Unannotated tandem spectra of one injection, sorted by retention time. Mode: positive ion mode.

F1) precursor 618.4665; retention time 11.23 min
[152.1277,9]; [202.1017,11];
[325.3208,15]; [336.3256,13];
[497.4233,8]; [510.7470,10];
[557.4694,40]; [558.4644,14];
[559.4781,10]; [559.5055,21];
[560.5019,100]; [561.5018,34];
[562.5060,19]; [615.5389,9]

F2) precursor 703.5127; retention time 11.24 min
[125.0001,10]; [125.1335,9];
[166.0966,19]; [181.0820,8];
[184.0716,88]; [286.1388,9];
[560.5081,13]; [561.5068,13];
[579.9768,11]; [592.3809,11];
[644.4929,8]; [645.5107,10];
[646.5491,12]; [703.5094,100]

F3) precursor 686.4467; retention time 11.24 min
[148.9824,13]; [184.0715,8];
[199.1957,7]; [370.3390,8];
[390.2283,8]; [413.2303,8];
[494.5722,8]; [560.5010,100];
[561.4982,24]; [561.5367,11];
[562.5099,17]; [683.4122,8];
[683.4525,8]; [684.5247,8]

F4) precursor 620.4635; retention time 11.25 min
[211.0961,9]; [284.3360,9];
[354.3710,10]; [460.3797,9];
[557.4564,27]; [558.4542,24];
[559.4869,23]; [560.5016,100];
[561.5016,67]; [562.5059,26];
[585.8754,10]; [617.4824,33];
[618.4798,42]; [618.5860,21]

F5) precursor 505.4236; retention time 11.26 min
[162.9930,50]; [189.0895,63];
[199.1172,54]; [231.2053,57];
[254.2513,49]; [256.2643,78];
[264.2668,100]; [270.3237,52];
[336.3625,49]; [358.1494,58];
[371.1161,49]; [447.2351,56];
[503.3299,91]; [503.4292,57]

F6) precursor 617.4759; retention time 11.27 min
[266.1854,10]; [353.3501,12];
[373.1486,9]; [538.7275,12];
[557.4515,28]; [558.4540,11];
[559.4647,9]; [559.5034,18];
[560.4998,90]; [561.5098,41];
[562.5030,10]; [615.4863,14];
[615.5678,12]; [617.4764,100]

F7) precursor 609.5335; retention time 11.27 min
[109.1030,8]; [110.0769,8];
[255.2310,8]; [263.2357,8];
[264.2768,14]; [268.9559,8];
[336.3370,9]; [367.1707,9];
[399.0069,9]; [431.4167,8];
[523.2949,9]; [606.5121,8];
[607.5214,11]; [609.5323,100]

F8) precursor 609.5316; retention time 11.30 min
[135.1159,6]; [162.9980,7];
[194.0556,6]; [209.1020,6];
[239.0920,7]; [355.0657,7];
[431.4186,10]; [457.4665,11];
[544.5241,8]; [546.4509,7];
[574.5172,6]; [606.4706,15];
[607.3198,7]; [609.5328,100]

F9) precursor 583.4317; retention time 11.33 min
[187.0692,15]; [280.3004,13];
[298.3090,33]; [310.2732,13];
[311.2908,33]; [429.4597,15];
[484.3457,15]; [498.3670,16];
[499.3817,19]; [535.4414,14];
[555.4318,29]; [555.4836,13];
[558.7587,16]; [583.4344,100]

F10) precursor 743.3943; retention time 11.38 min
[166.0990,11]; [184.0744,10];
[206.9005,12]; [250.2506,10];
[281.0440,10]; [413.2770,11];
[551.3231,20]; [607.3876,12];
[608.3937,13]; [663.4572,20];
[685.4365,100]; [686.4427,51];
[686.5518,10]; [687.4364,20]

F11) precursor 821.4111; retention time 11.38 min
[154.1155,9]; [156.1125,9];
[157.1745,14]; [158.1251,13];
[158.1518,15]; [159.0893,10];
[162.1013,24]; [284.9064,9];
[411.2306,10]; [685.4359,100];
[685.6094,9]; [686.4373,37];
[687.4409,9]; [819.6519,12]

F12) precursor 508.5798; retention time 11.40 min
[95.0838,9]; [114.9304,12];
[123.1175,16]; [178.1304,11];
[201.1225,12]; [203.0611,9];
[207.2123,11]; [228.0873,12];
[238.0780,9]; [280.3010,10];
[281.1307,10]; [505.3376,16];
[506.1754,9]; [508.5820,100]

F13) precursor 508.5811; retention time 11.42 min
[120.9925,7]; [123.1184,7];
[133.0836,7]; [177.0168,7];
[234.8959,8]; [238.2612,7];
[240.2333,7]; [254.2817,8];
[311.1155,7]; [332.2957,8];
[375.7766,7]; [464.5192,24];
[465.5214,14]; [508.5823,100]

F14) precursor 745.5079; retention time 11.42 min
[208.8899,40]; [209.0192,17];
[216.9251,15]; [284.9066,15];
[504.3750,17]; [526.4246,15];
[561.3862,17]; [561.4946,15];
[685.4410,100]; [685.5840,19];
[686.4343,41]; [687.4531,19];
[743.5746,14]; [743.6311,15]

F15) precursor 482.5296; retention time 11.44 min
[136.0073,17]; [151.0707,14];
[197.0835,17]; [251.0849,26];
[254.2854,37]; [267.1111,16];
[285.0375,16]; [327.2777,14];
[368.2272,15]; [439.3630,15];
[464.5231,15]; [480.3716,17];
[480.5431,29]; [482.5323,100]

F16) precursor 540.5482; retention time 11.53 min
[113.0583,10]; [252.2681,24];
[264.2668,100]; [265.2697,25];
[282.2783,32]; [284.2916,19];
[300.2883,10]; [311.2621,13];
[344.9921,10]; [483.5432,14];
[504.2801,10]; [537.5865,21];
[538.5829,11]; [540.5480,80]

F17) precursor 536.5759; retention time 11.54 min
[124.0849,9]; [252.2648,10];
[264.2665,100]; [265.2679,31];
[270.2851,10]; [282.2781,23];
[285.2853,8]; [288.2275,8];
[300.2883,8]; [466.2459,8];
[476.5179,8]; [479.5474,11];
[496.5617,8]; [536.5750,38]

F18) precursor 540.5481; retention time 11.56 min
[166.0936,9]; [256.2645,11];
[264.2687,74]; [265.2729,22];
[266.2861,14]; [282.2836,22];
[284.2900,14]; [296.3430,10];
[300.2874,11]; [300.3122,10];
[333.2122,10]; [497.3000,10];
[521.2953,10]; [540.5484,100]

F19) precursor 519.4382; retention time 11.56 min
[121.0983,68]; [135.0019,70];
[195.0075,47]; [224.2426,48];
[252.2749,49]; [264.2681,78];
[270.3179,46]; [282.2762,62];
[401.3510,46]; [429.3935,57];
[459.4168,52]; [517.3835,60];
[517.4283,100]; [519.4372,52]

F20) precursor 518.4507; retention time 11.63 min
[97.1022,18]; [135.1227,18];
[139.1522,17]; [237.0877,18];
[249.1756,18]; [254.2473,100];
[255.2510,17]; [264.2656,24];
[274.1970,17]; [280.2596,26];
[282.2740,38]; [283.2796,21];
[516.4483,24]; [518.4531,77]

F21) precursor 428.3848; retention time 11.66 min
[109.1091,8]; [133.1015,8];
[158.9624,9]; [177.0068,10];
[201.0318,8]; [254.1298,9];
[277.0386,7]; [292.2336,11];
[303.1540,9]; [315.1281,9];
[333.1866,9]; [371.1462,8];
[408.3805,9]; [428.3866,100]

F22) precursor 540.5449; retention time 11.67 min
[137.1338,6]; [256.2647,16];
[264.2640,10]; [266.2816,12];
[267.2846,7]; [284.2930,26];
[285.2973,12]; [302.3076,7];
[504.5121,11]; [522.5244,25];
[523.5291,12]; [524.5219,6];
[537.5789,9]; [540.5497,100]

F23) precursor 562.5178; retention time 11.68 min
[97.0789,15]; [177.0944,17];
[195.0984,18]; [259.2836,15];
[264.2675,24]; [287.1622,15];
[300.2402,14]; [339.3845,14];
[377.3191,15]; [500.4531,15];
[559.4731,24]; [560.4755,24];
[560.5183,17]; [562.5153,100]

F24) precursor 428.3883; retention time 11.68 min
[123.1182,14]; [175.1422,11];
[199.0949,12]; [214.1456,11];
[267.1366,12]; [295.1947,12];
[311.1781,12]; [311.2476,14];
[324.3277,14]; [328.0401,12];
[373.2562,14]; [382.2352,12];
[413.3684,14]; [428.3848,100]

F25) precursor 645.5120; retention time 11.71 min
[95.0864,15]; [133.0889,15];
[150.0800,14]; [300.9742,15];
[457.4028,20]; [574.5132,15];
[575.5240,28]; [580.4792,14];
[585.4904,24]; [586.5093,18];
[587.5142,18]; [643.5173,21];
[643.5592,18]; [645.5076,100]

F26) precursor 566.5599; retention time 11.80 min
[158.9666,23]; [233.9119,20];
[264.2678,100]; [265.2737,16];
[266.8502,15]; [282.2785,18];
[282.3159,27]; [283.3180,15];
[292.3014,15]; [508.5877,17];
[520.5781,42]; [521.5872,26];
[522.5892,17]; [566.5599,49]

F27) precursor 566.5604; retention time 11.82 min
[113.0962,12]; [226.9536,18];
[264.2669,100]; [265.2720,14];
[267.2629,15]; [282.3100,29];
[315.1881,12]; [454.5074,15];
[508.5886,15]; [520.5822,37];
[521.5873,15]; [549.5942,13];
[563.5104,15]; [566.5665,52]

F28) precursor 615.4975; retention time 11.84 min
[123.0895,16]; [124.0810,16];
[166.0928,20]; [200.9589,17];
[216.9227,23]; [226.9480,24];
[234.9931,15]; [321.2527,20];
[373.2524,17]; [497.4558,16];
[558.4587,28]; [559.5054,28];
[612.6403,17]; [615.4954,100]

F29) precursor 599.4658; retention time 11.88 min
[163.0005,14]; [192.1358,16];
[195.0983,13]; [239.1402,13];
[311.2915,100]; [311.3357,12];
[312.2978,50]; [333.1979,17];
[347.1888,13]; [596.7903,14];
[597.3215,12]; [597.5414,23];
[597.6149,13]; [599.4655,87]

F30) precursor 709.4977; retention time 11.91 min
[97.0768,14]; [184.0741,19];
[216.9207,17]; [249.1223,14];
[287.3167,14]; [298.9838,13];
[325.2033,32]; [357.1978,16];
[399.2089,16]; [471.3071,13];
[641.5134,100]; [642.5155,62];
[643.4994,19]; [643.5302,21]

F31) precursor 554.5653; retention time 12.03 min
[165.0143,12]; [167.1406,12];
[217.0438,12]; [254.2813,16];
[264.2688,36]; [265.2705,15];
[282.2738,20]; [282.3112,27];
[448.1897,13]; [492.5489,12];
[493.5491,15]; [540.5425,12];
[551.6372,15]; [554.5659,100]

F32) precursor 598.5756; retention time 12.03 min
[135.0096,6]; [173.0620,6];
[181.1568,6]; [223.0862,6];
[253.2435,6]; [301.1915,6];
[311.2919,100]; [312.2954,36];
[313.3031,7]; [328.3279,6];
[406.0501,6]; [596.5974,7];
[596.6362,6]; [598.5774,15]

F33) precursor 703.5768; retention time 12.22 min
[121.0600,10]; [133.0901,16];
[158.9601,12]; [177.1657,12];
[184.0730,100]; [185.0735,10];
[211.9865,10]; [216.9208,10];
[219.9912,11]; [338.8753,12];
[449.3520,10]; [701.3864,13];
[701.5774,47]; [703.5814,13]

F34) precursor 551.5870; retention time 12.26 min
[109.1049,10]; [239.0570,9];
[254.2811,13]; [268.2910,10];
[282.3196,29]; [284.2931,12];
[292.2948,8]; [296.3372,9];
[464.5151,10]; [492.5478,100];
[493.5496,28]; [534.5547,9];
[548.6139,9]; [549.6157,21]

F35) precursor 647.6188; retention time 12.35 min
[149.0177,21]; [149.1221,21];
[167.0969,24]; [207.0032,19];
[263.2808,20]; [265.2715,24];
[374.1975,19]; [523.6085,21];
[585.5161,47]; [586.5105,40];
[588.5314,39]; [589.5430,38];
[645.5383,100]; [645.6161,26]

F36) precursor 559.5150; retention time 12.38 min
[135.0012,10]; [165.0936,12];
[249.1823,10]; [281.2892,11];
[282.2827,21]; [299.3035,14];
[307.3209,17]; [308.2901,20];
[308.3546,10]; [325.3174,26];
[499.4954,12]; [556.5944,24];
[557.4958,15]; [559.5170,100]

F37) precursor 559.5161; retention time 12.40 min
[144.0700,7]; [158.9574,9];
[162.9978,6]; [176.1113,7];
[186.1213,7]; [281.2887,12];
[282.2773,18]; [308.2984,6];
[318.1277,7]; [329.1277,6];
[522.6257,6]; [556.5715,6];
[557.3550,6]; [559.5150,100]

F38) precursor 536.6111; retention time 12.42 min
[170.0392,11]; [254.2505,10];
[262.9584,12]; [267.1723,10];
[279.2788,10]; [281.2936,12];
[282.2796,100]; [284.2979,11];
[299.3028,20]; [323.2080,10];
[417.2425,10]; [534.4542,11];
[534.5863,17]; [536.6136,86]

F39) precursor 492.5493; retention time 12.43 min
[105.0713,29]; [120.0822,28];
[163.0057,29]; [209.0734,33];
[243.2898,33]; [244.2613,33];
[254.2440,29]; [254.2805,35];
[268.2986,51]; [279.1589,29];
[335.2223,32]; [432.1583,29];
[478.5336,64]; [492.5472,100]

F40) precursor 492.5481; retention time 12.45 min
[101.0597,32]; [107.0860,31];
[181.0876,29]; [195.0626,39];
[245.1075,29]; [270.2816,32];
[272.2914,69]; [296.3315,33];
[304.2600,30]; [307.1832,31];
[319.1791,29]; [475.2395,29];
[478.5391,37]; [492.5483,100]

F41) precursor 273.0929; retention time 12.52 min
[140.0751,15]; [148.0841,38];
[149.0974,19]; [154.0656,14];
[191.1200,17]; [214.0926,13];
[215.0944,16]; [217.0785,14];
[230.1373,100]; [231.1416,17];
[231.1865,15]; [232.1214,13];
[232.2759,14]; [239.1120,17]

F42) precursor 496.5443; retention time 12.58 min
[151.1509,8]; [177.0174,7];
[200.1197,7]; [230.2599,8];
[240.2650,14]; [254.2844,16];
[258.2805,12]; [268.2994,14];
[282.3135,12]; [478.5311,15];
[493.9983,7]; [494.5645,49];
[494.7586,8]; [496.5477,100]

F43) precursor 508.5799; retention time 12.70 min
[107.9701,13]; [124.9356,10];
[206.8858,11]; [217.0818,11];
[245.0744,13]; [251.0526,11];
[254.2706,10]; [255.0658,10];
[331.2591,10]; [369.1193,12];
[459.3262,10]; [461.3436,11];
[506.3264,10]; [508.5838,100]

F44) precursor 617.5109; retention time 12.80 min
[147.0849,19]; [221.1129,13];
[250.1368,12]; [288.8992,11];
[306.2853,12]; [337.3399,15];
[339.2894,13]; [343.2255,13];
[353.3558,19]; [483.2762,15];
[559.5133,12]; [575.2175,13];
[615.5608,28]; [617.5104,100]

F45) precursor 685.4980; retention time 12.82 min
[176.0928,9]; [185.0975,9];
[192.0694,8]; [302.9566,8];
[327.2190,8]; [353.2299,10];
[421.2429,8]; [540.6107,8];
[617.3654,12]; [617.5108,100];
[618.5140,46]; [619.5116,15];
[627.5317,10]; [683.4379,11]

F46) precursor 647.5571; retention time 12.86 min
[135.0811,9]; [140.0683,10];
[151.1533,11]; [264.2648,43];
[277.1677,10]; [282.2678,10];
[523.5624,12]; [585.5249,15];
[586.5215,13]; [587.5423,26];
[588.5436,10]; [644.5253,14];
[645.5275,28]; [647.5556,100]

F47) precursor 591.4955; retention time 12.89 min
[195.0787,10]; [264.2912,11];
[306.2772,10]; [307.3089,32];
[308.2920,100]; [309.2963,10];
[310.2966,15]; [323.3113,11];
[325.3219,31]; [326.3221,30];
[369.2301,10]; [433.1667,10];
[589.5598,15]; [591.4960,23]

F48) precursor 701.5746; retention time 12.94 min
[118.9845,14]; [135.0025,12];
[138.1293,12]; [184.0726,100];
[184.1198,14]; [184.1630,12];
[236.1367,12]; [241.0836,12];
[304.9147,12]; [350.2324,12];
[375.2591,14]; [389.3368,13];
[699.2972,16]; [701.5754,52]

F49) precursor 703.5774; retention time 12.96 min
[158.9627,11]; [184.0717,100];
[203.1404,10]; [207.0262,11];
[239.1527,10]; [258.8229,12];
[366.2419,11]; [429.2046,12];
[563.3135,10]; [641.5762,12];
[643.5297,21]; [644.5393,13];
[701.5712,20]; [701.5907,30]

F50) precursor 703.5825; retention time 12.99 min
[168.1781,5]; [184.0721,100];
[184.2066,6]; [185.0706,8];
[235.0663,5]; [250.8044,7];
[282.9134,6]; [422.9513,6];
[431.0932,5]; [518.7803,6];
[643.5203,8]; [701.5630,13];
[701.6115,9]; [703.5815,22]

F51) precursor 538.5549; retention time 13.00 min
[231.0994,16]; [240.2667,25];
[254.2847,71]; [255.2851,14];
[267.2632,15]; [280.2970,18];
[282.3176,22]; [312.3398,17];
[449.3900,15]; [492.5472,88];
[493.5480,51]; [520.5375,24];
[521.5486,25]; [536.6088,100]

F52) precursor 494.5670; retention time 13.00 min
[114.1325,11]; [120.9923,8];
[142.0943,8]; [170.0496,8];
[174.9369,9]; [254.2835,12];
[258.2727,8]; [260.1356,8];
[268.2991,20]; [383.2656,8];
[402.2177,8]; [454.3892,8];
[479.5363,9]; [494.5669,100]

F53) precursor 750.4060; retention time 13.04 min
[135.0096,8]; [184.0733,12];
[226.9507,11]; [357.3746,7];
[411.2501,8]; [464.3119,7];
[522.5957,11]; [686.5802,7];
[709.3792,100]; [710.3872,36];
[711.3828,36]; [711.6691,7];
[712.3855,22]; [747.5986,7]

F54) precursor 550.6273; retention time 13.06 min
[108.0838,14]; [124.0868,31];
[195.1261,13]; [241.1858,15];
[281.0870,13]; [282.2870,17];
[282.3091,21]; [296.3272,15];
[297.1377,13]; [323.2187,15];
[492.5513,35]; [519.5668,13];
[548.3408,13]; [550.6312,100]

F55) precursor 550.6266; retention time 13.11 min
[207.0262,15]; [216.9151,15];
[218.9165,14]; [235.1424,17];
[240.8496,16]; [267.2764,21];
[282.3129,26]; [296.3284,19];
[359.2112,14]; [492.5460,40];
[506.5911,14]; [533.2739,17];
[548.6220,19]; [550.6311,100]

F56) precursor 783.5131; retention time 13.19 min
[124.0783,7]; [166.0822,7];
[168.1828,7]; [184.0716,100];
[188.1036,7]; [400.7433,7];
[450.1523,7]; [544.5001,8];
[550.5985,7]; [666.4802,22];
[667.4902,18]; [668.4997,12];
[725.5499,49]; [726.5615,19]

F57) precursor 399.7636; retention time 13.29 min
[135.1187,18]; [180.9580,20];
[184.0724,100]; [252.1466,23];
[256.0010,68]; [256.1342,20];
[264.2633,17]; [294.1411,19];
[362.2555,23]; [362.7653,17];
[370.2390,28]; [371.7652,17];
[379.2461,18]; [379.7502,22]

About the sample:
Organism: Homo sapiens
Mass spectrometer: maXis
Run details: dose: pH 5.5; treatment: culture in medium at set pH; material: cystic fibrosis sputum; clinical group: cystic fibrosis
Study: WinCF pH Experiment Dec 2015
Tags: Cystic Fibrosis
